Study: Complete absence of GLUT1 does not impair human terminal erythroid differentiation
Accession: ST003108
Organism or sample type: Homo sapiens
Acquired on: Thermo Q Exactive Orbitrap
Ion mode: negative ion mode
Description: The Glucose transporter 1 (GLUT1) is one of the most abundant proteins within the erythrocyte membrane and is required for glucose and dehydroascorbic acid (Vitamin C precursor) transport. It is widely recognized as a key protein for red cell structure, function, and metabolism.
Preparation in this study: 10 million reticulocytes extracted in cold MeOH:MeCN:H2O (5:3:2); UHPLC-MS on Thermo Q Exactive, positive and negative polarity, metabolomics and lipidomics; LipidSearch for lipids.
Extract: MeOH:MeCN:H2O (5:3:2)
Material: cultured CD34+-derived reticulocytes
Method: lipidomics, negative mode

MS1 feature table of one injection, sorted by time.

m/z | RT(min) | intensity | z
164.046 | 0.04 | 9.7e3 | -
233.141 | 0.04 | 9.4e3 | -
317.977 | 0.05 | 8.4e3 | -
288.182 | 0.07 | 9.9e3 | -
232.155 | 0.07 | 9.0e3 | -
141.054 | 0.08 | 1.2e4 | -
187.087 | 0.08 | 1.1e4 | -
270.136 | 0.08 | 1.1e4 | -
144.102 | 0.08 | 9.5e3 | -
149.046 | 0.08 | 9.5e3 | -
212.112 | 0.08 | 8.7e3 | -
159.014 | 0.08 | 8.4e3 | -
161.082 | 0.09 | 9.6e3 | -
197.906 | 0.11 | 1.2e4 | -
184.116 | 0.11 | 1.0e4 | -
142.040 | 0.11 | 9.3e3 | -
222.088 | 0.11 | 1.1e4 | -
291.147 | 0.11 | 1.0e4 | -
1178.178 | 0.11 | 1.0e4 | -
281.151 | 0.11 | 9.3e3 | -
196.894 | 0.12 | 9.5e3 | -
296.162 | 0.13 | 1.1e4 | -
182.118 | 0.13 | 8.8e3 | -
151.039 | 0.13 | 1.1e4 | -
198.088 | 0.13 | 9.9e3 | -
194.129 | 0.13 | 8.8e3 | -
274.156 | 0.14 | 9.8e3 | -
191.128 | 0.14 | 8.8e3 | -
235.978 | 0.15 | 3.6e4 | -
146.035 | 0.15 | 1.0e4 | -
292.167 | 0.15 | 9.5e3 | -
175.133 | 0.15 | 9.4e3 | -
283.029 | 0.16 | 8.7e3 | -
141.054 | 0.17 | 1.4e4 | -
164.046 | 0.17 | 1.0e4 | -
227.093 | 0.17 | 9.3e3 | -
257.140 | 0.17 | 9.2e3 | -
167.070 | 0.17 | 1.2e4 | -
128.090 | 0.17 | 1.0e4 | -
259.120 | 0.18 | 1.2e4 | -
177.967 | 0.18 | 9.6e3 | -
317.977 | 0.18 | 1.0e4 | -
126.074 | 0.18 | 8.8e3 | -
194.946 | 0.32 | 1.6e5 | -
145.097 | 0.35 | 1.4e5 | -
165.027 | 0.37 | 1.1e5 | -
320.062 | 0.37 | 7.1e4 | -
176.082 | 0.38 | 8.4e4 | -
335.090 | 0.38 | 7.4e4 | -
223.075 | 0.38 | 6.9e4 | -
270.003 | 0.38 | 6.3e4 | -
136.916 | 0.38 | 4.4e4 | -
343.106 | 0.39 | 9.6e4 | -
179.082 | 0.39 | 4.2e4 | -
269.081 | 0.39 | 4.0e4 | -
213.085 | 0.39 | 3.8e4 | -
147.055 | 0.39 | 3.4e4 | -
167.082 | 0.40 | 8.4e4 | -
166.098 | 0.40 | 5.3e4 | -
151.050 | 0.40 | 5.2e4 | -
217.109 | 0.40 | 4.3e4 | -
188.082 | 0.40 | 4.1e4 | -
134.046 | 0.40 | 3.9e4 | -
381.009 | 0.40 | 3.8e4 | -
127.050 | 0.40 | 3.7e4 | -
162.066 | 0.40 | 3.6e4 | -
229.109 | 0.40 | 3.3e4 | -
194.045 | 0.40 | 3.0e4 | -
267.066 | 0.41 | 1.2e5 | -
141.010 | 0.41 | 9.5e4 | -
204.114 | 0.41 | 4.9e4 | -
208.109 | 0.41 | 4.2e4 | -
189.038 | 0.41 | 4.1e4 | -
191.093 | 0.41 | 3.7e4 | -
234.125 | 0.41 | 3.6e4 | -
1027.163 | 0.41 | 3.4e4 | -
141.091 | 0.41 | 3.3e4 | -
245.106 | 0.41 | 3.2e4 | -
174.066 | 0.41 | 2.6e4 | -
158.938 | 0.42 | 1.2e5 | -
159.975 | 0.42 | 5.3e4 | -
248.140 | 0.42 | 4.3e4 | -
376.945 | 0.42 | 3.4e4 | -
129.091 | 0.43 | 1.3e5 | -
136.039 | 0.43 | 1.1e5 | -
211.095 | 0.43 | 2.7e4 | -
325.166 | 0.44 | 4.4e4 | -
152.034 | 0.44 | 4.0e4 | -
239.070 | 0.44 | 3.4e4 | -
399.980 | 0.44 | 3.4e4 | -
275.017 | 0.44 | 2.5e4 | -
209.154 | 0.45 | 8.3e4 | -
299.006 | 0.45 | 6.3e4 | -
253.145 | 0.45 | 6.2e4 | -
316.979 | 0.45 | 4.0e4 | -
221.060 | 0.45 | 2.9e4 | -
136.050 | 0.45 | 2.7e4 | -
501.304 | 0.45 | 2.4e4 | -
463.011 | 0.45 | 2.3e4 | -
281.176 | 0.45 | 2.2e4 | -
237.113 | 0.45 | 4.1e4 | -
584.364 | 0.45 | 2.7e4 | -
189.077 | 0.45 | 2.4e4 | -
251.129 | 0.45 | 2.2e4 | -
265.955 | 0.45 | 2.1e4 | -
258.984 | 0.45 | 1.8e4 | -
309.171 | 0.47 | 4.4e4 | -
341.077 | 0.47 | 3.8e4 | -
237.149 | 0.47 | 2.8e4 | -
447.035 | 0.47 | 2.0e4 | -
303.121 | 0.48 | 1.4e5 | 1
283.029 | 0.48 | 8.3e4 | -
192.958 | 0.48 | 6.1e4 | -
243.100 | 0.48 | 5.1e4 | -
279.077 | 0.48 | 4.8e4 | -
166.039 | 0.48 | 3.8e4 | -
325.103 | 0.48 | 2.9e4 | -
167.037 | 0.48 | 2.5e4 | -
197.082 | 0.48 | 2.1e4 | -
306.961 | 0.48 | 1.7e4 | -
182.921 | 0.48 | 1.7e4 | -
233.087 | 0.48 | 1.4e4 | -
141.011 | 0.49 | 3.6e4 | -
168.113 | 0.49 | 2.4e4 | -
140.841 | 0.49 | 2.3e4 | -
151.039 | 0.49 | 2.3e4 | -
154.050 | 0.49 | 2.2e4 | -
337.236 | 0.49 | 2.0e4 | -
247.120 | 0.49 | 2.0e4 | -
219.113 | 0.49 | 1.7e4 | -
134.864 | 0.49 | 1.6e4 | -
162.892 | 0.50 | 1.5e5 | -
583.360 | 0.50 | 8.3e4 | -
158.892 | 0.50 | 5.4e4 | -
176.980 | 0.50 | 4.8e4 | -
231.090 | 0.50 | 3.4e4 | -
184.097 | 0.50 | 3.3e4 | -
257.176 | 0.50 | 3.1e4 | -
174.001 | 0.50 | 2.6e4 | -
193.109 | 0.50 | 2.4e4 | -
138.018 | 0.50 | 2.2e4 | -
235.097 | 0.50 | 1.6e4 | -
327.181 | 0.50 | 8.9e4 | -
168.002 | 0.50 | 8.9e4 | -
180.923 | 0.50 | 3.0e4 | -
351.179 | 0.50 | 2.7e4 | -
149.060 | 0.50 | 1.5e4 | -
1028.161 | 0.50 | 1.4e4 | -
141.023 | 0.51 | 4.8e4 | -
177.091 | 0.51 | 3.9e4 | -
137.035 | 0.51 | 1.7e4 | -
235.134 | 0.52 | 2.4e4 | -
281.176 | 0.52 | 2.3e4 | -
260.141 | 0.52 | 1.7e4 | -
142.086 | 0.52 | 1.5e4 | -
370.069 | 0.52 | 6.2e4 | -
321.171 | 0.52 | 2.9e4 | -
183.077 | 0.52 | 2.5e4 | -
246.101 | 0.52 | 1.8e4 | -
287.129 | 0.53 | 2.9e4 | -
241.109 | 0.53 | 1.5e4 | -
267.124 | 0.54 | 4.0e4 | -
329.233 | 0.54 | 2.9e4 | -
343.130 | 0.54 | 1.4e4 | -
150.001 | 0.55 | 1.4e4 | -
329.143 | 0.55 | 4.2e4 | -
211.097 | 0.56 | 4.9e4 | -
153.091 | 0.56 | 2.4e4 | -
561.908 | 0.56 | 1.6e4 | -
313.166 | 0.57 | 7.1e4 | -
167.107 | 0.57 | 3.0e4 | -
215.165 | 0.57 | 2.4e4 | -
157.061 | 0.57 | 1.6e4 | -
191.107 | 0.57 | 1.6e4 | -
134.060 | 0.57 | 1.3e4 | -
279.160 | 0.58 | 9.8e4 | 1
253.145 | 0.58 | 3.2e4 | -
594.123 | 0.58 | 1.3e4 | -
209.154 | 0.58 | 1.2e5 | 1
307.155 | 0.58 | 4.3e4 | 1
240.871 | 0.58 | 2.0e4 | -
162.939 | 0.58 | 1.3e4 | -
221.104 | 0.58 | 1.2e4 | -
161.893 | 0.59 | 5.9e4 | -
237.871 | 0.59 | 1.5e4 | -
265.181 | 0.60 | 7.2e4 | -
293.176 | 0.60 | 6.4e4 | 1
238.870 | 0.60 | 1.8e4 | -
160.892 | 0.60 | 9.5e4 | -
221.191 | 0.60 | 1.4e4 | -
221.066 | 0.60 | 1.1e4 | -
286.166 | 0.60 | 1.1e4 | -
154.106 | 0.61 | 1.2e4 | -
277.145 | 0.62 | 1.7e5 | 1
205.159 | 0.62 | 5.8e4 | -
271.109 | 0.62 | 4.3e4 | -
253.098 | 0.62 | 2.7e4 | -
243.160 | 0.62 | 3.1e4 | -
391.174 | 0.62 | 1.7e4 | -
291.160 | 0.63 | 6.6e4 | 1
311.186 | 0.63 | 1.7e4 | -
156.894 | 0.64 | 9.3e4 | -
1177.179 | 0.64 | 1.3e4 | -
172.105 | 0.64 | 1.3e4 | -
203.947 | 0.64 | 1.0e4 | -
206.905 | 0.65 | 2.5e4 | -
295.155 | 0.65 | 2.2e4 | -
239.128 | 0.65 | 1.1e4 | -
141.023 | 0.66 | 1.2e4 | -
206.129 | 0.66 | 1.3e4 | -
241.056 | 0.66 | 1.2e4 | -
164.894 | 0.67 | 6.0e4 | -
237.124 | 0.67 | 1.8e4 | -
252.135 | 0.67 | 1.7e4 | -
178.061 | 0.67 | 1.6e4 | -
875.146 | 0.67 | 1.5e4 | -
561.908 | 0.67 | 1.4e4 | -
204.903 | 0.68 | 6.1e4 | -
325.166 | 0.68 | 4.0e4 | -
138.018 | 0.69 | 1.9e4 | -
237.135 | 0.69 | 1.6e4 | -
265.050 | 0.69 | 1.3e4 | -
139.087 | 0.69 | 4.8e4 | -
268.983 | 0.69 | 3.7e4 | -
177.102 | 0.69 | 2.7e4 | -
263.151 | 0.69 | 1.9e4 | -
893.157 | 0.69 | 1.2e4 | -
154.106 | 0.69 | 1.2e4 | -
225.110 | 0.70 | 1.4e5 | 1
159.893 | 0.70 | 9.2e4 | -
213.124 | 0.70 | 2.3e4 | -
241.085 | 0.70 | 2.0e4 | -
299.186 | 0.70 | 1.6e4 | -
312.973 | 0.70 | 1.3e4 | -
301.167 | 0.70 | 1.3e4 | -
327.181 | 0.72 | 2.8e4 | -
165.055 | 0.72 | 1.5e4 | -
269.176 | 0.72 | 1.4e4 | -
243.135 | 0.72 | 1.2e4 | -
167.118 | 0.72 | 1.1e4 | -
201.904 | 0.73 | 4.0e4 | -
212.059 | 0.73 | 1.3e4 | -
200.082 | 0.73 | 1.2e4 | -
198.941 | 0.73 | 1.0e4 | -
247.170 | 0.73 | 6.9e4 | -
179.093 | 0.73 | 2.3e4 | -
235.120 | 0.73 | 2.0e4 | -
299.026 | 0.73 | 1.3e4 | -
215.128 | 0.73 | 9.9e3 | -
202.939 | 0.74 | 1.5e4 | -
265.955 | 0.74 | 1.3e4 | -
149.060 | 0.74 | 1.2e4 | -
245.140 | 0.74 | 1.1e4 | -
218.129 | 0.74 | 1.1e4 | -
255.079 | 0.75 | 1.7e5 | 1
127.086 | 0.75 | 9.7e4 | -
163.087 | 0.75 | 6.8e4 | -
175.087 | 0.75 | 2.2e4 | -
157.051 | 0.75 | 2.1e4 | -
173.071 | 0.75 | 1.7e4 | -
175.062 | 0.75 | 1.6e4 | -
125.071 | 0.75 | 7.5e4 | -
195.113 | 0.75 | 5.1e4 | -
202.903 | 0.75 | 4.4e4 | -
126.055 | 0.75 | 3.0e4 | -
250.120 | 0.75 | 2.6e4 | -
141.011 | 0.75 | 2.2e4 | -
138.066 | 0.75 | 2.0e4 | -
201.021 | 0.75 | 1.5e4 | -
221.104 | 0.75 | 1.4e4 | -
138.074 | 0.75 | 1.4e4 | -
214.144 | 0.75 | 1.4e4 | -
259.120 | 0.75 | 1.4e4 | -
286.166 | 0.75 | 1.4e4 | -
160.097 | 0.75 | 1.3e4 | -
251.140 | 0.75 | 1.3e4 | -
240.135 | 0.75 | 1.3e4 | -
227.129 | 0.75 | 1.2e4 | -
224.104 | 0.75 | 1.2e4 | -
128.070 | 0.75 | 1.2e4 | -
162.019 | 0.75 | 1.1e4 | -
281.151 | 0.75 | 1.0e4 | -
172.097 | 0.76 | 3.5e4 | -
176.935 | 0.76 | 1.2e4 | -
145.076 | 0.76 | 1.0e4 | -
188.092 | 0.76 | 9.4e3 | -
151.087 | 0.77 | 6.4e4 | -
131.035 | 0.77 | 2.2e4 | -
266.151 | 0.77 | 1.8e4 | -
219.007 | 0.77 | 1.4e4 | -
160.051 | 0.77 | 1.4e4 | -
253.156 | 0.77 | 1.4e4 | -
165.077 | 0.77 | 1.2e4 | -
251.151 | 0.77 | 1.0e4 | -
137.071 | 0.77 | 1.3e5 | -
194.093 | 0.77 | 4.2e4 | -
262.156 | 0.77 | 2.8e4 | -
192.077 | 0.77 | 2.2e4 | -
140.082 | 0.77 | 2.2e4 | -
200.903 | 0.77 | 2.2e4 | -
147.067 | 0.77 | 2.1e4 | -
223.108 | 0.77 | 1.8e4 | -
166.061 | 0.77 | 1.8e4 | -
264.135 | 0.77 | 1.7e4 | -
223.120 | 0.77 | 1.5e4 | -
133.051 | 0.77 | 1.3e4 | -
280.167 | 0.77 | 1.3e4 | -
214.098 | 0.77 | 1.2e4 | -
198.905 | 0.78 | 3.6e4 | -
196.108 | 0.78 | 3.2e4 | -
171.067 | 0.78 | 2.7e4 | -
155.107 | 0.78 | 2.3e4 | -
143.081 | 0.78 | 1.6e4 | -
287.151 | 0.78 | 1.4e4 | -
182.921 | 0.78 | 1.4e4 | -
244.120 | 0.78 | 1.3e4 | -
436.206 | 0.78 | 1.3e4 | -
213.908 | 0.79 | 1.5e4 | -
311.150 | 0.79 | 1.6e4 | -
347.127 | 0.79 | 1.4e4 | -
1116.212 | 0.79 | 1.1e4 | -
391.174 | 0.80 | 4.6e4 | -
331.153 | 0.80 | 3.3e4 | -
209.154 | 0.80 | 1.1e4 | -
195.138 | 0.80 | 1.0e4 | -
206.129 | 0.81 | 1.4e4 | -
594.123 | 0.81 | 1.2e4 | -
184.117 | 0.81 | 9.9e3 | -
210.848 | 0.81 | 6.2e4 | -
164.071 | 0.81 | 2.3e4 | -
226.119 | 0.81 | 1.6e4 | -
215.128 | 0.81 | 1.2e4 | -
158.071 | 0.81 | 1.2e4 | -
189.979 | 0.81 | 1.1e4 | -
200.082 | 0.81 | 9.9e3 | -
178.098 | 0.82 | 1.7e5 | -
150.066 | 0.82 | 1.3e5 | -
293.176 | 0.82 | 1.3e5 | 1
164.082 | 0.82 | 1.2e5 | 1
132.055 | 0.82 | 5.4e4 | -
222.124 | 0.82 | 4.7e4 | -
212.104 | 0.82 | 4.3e4 | -
135.055 | 0.82 | 3.4e4 | -
145.051 | 0.82 | 2.5e4 | -
203.904 | 0.82 | 2.4e4 | -
177.077 | 0.82 | 2.0e4 | -
284.162 | 0.82 | 1.9e4 | -
308.162 | 0.82 | 1.4e4 | -
375.179 | 0.82 | 1.2e4 | -
218.129 | 0.82 | 1.2e4 | -
239.128 | 0.82 | 1.0e4 | -
149.071 | 0.83 | 1.1e5 | -
281.176 | 0.83 | 3.1e4 | -
173.081 | 0.83 | 1.8e4 | -
243.135 | 0.83 | 1.2e4 | -
243.160 | 0.84 | 1.6e4 | -
158.089 | 0.84 | 1.1e4 | -
181.856 | 0.84 | 3.3e4 | -
223.097 | 0.84 | 1.6e4 | -
270.216 | 0.84 | 1.2e4 | -
134.864 | 0.84 | 1.2e4 | -
284.117 | 0.84 | 9.7e3 | -
327.181 | 0.85 | 2.7e4 | -
371.066 | 0.85 | 1.4e4 | -
273.136 | 0.85 | 1.3e4 | -
213.847 | 0.85 | 1.3e4 | -
161.071 | 0.86 | 2.7e4 | -
297.171 | 0.86 | 2.0e4 | -
156.056 | 0.86 | 1.3e4 | -
145.076 | 0.86 | 1.2e4 | -
280.167 | 0.86 | 1.1e4 | -
153.102 | 0.86 | 1.2e5 | -
206.850 | 0.86 | 5.8e4 | -
271.192 | 0.86 | 2.2e4 | -
243.125 | 0.86 | 2.0e4 | -
167.070 | 0.86 | 1.3e4 | -
138.074 | 0.86 | 1.1e4 | -
180.855 | 0.87 | 5.4e4 | -
216.114 | 0.87 | 1.6e4 | -
182.009 | 0.87 | 1.4e4 | -
203.093 | 0.88 | 3.3e4 | -
225.160 | 0.88 | 1.4e4 | -
200.129 | 0.88 | 1.3e4 | -
173.092 | 0.88 | 1.3e4 | -
245.140 | 0.88 | 1.2e4 | -
141.055 | 0.88 | 1.1e4 | -
238.870 | 0.88 | 1.1e4 | -
267.135 | 0.88 | 1.0e4 | -
251.165 | 0.88 | 3.0e4 | -
263.165 | 0.88 | 2.7e4 | -
238.119 | 0.88 | 1.6e4 | -
307.155 | 0.88 | 1.5e4 | -
1175.180 | 0.88 | 1.3e4 | -
214.144 | 0.88 | 1.1e4 | -
176.959 | 0.88 | 1.0e4 | -
314.078 | 0.88 | 1.0e4 | -
295.155 | 0.89 | 4.1e4 | -
192.853 | 0.89 | 1.3e4 | -
184.108 | 0.89 | 1.2e4 | -
180.077 | 0.90 | 2.5e4 | -
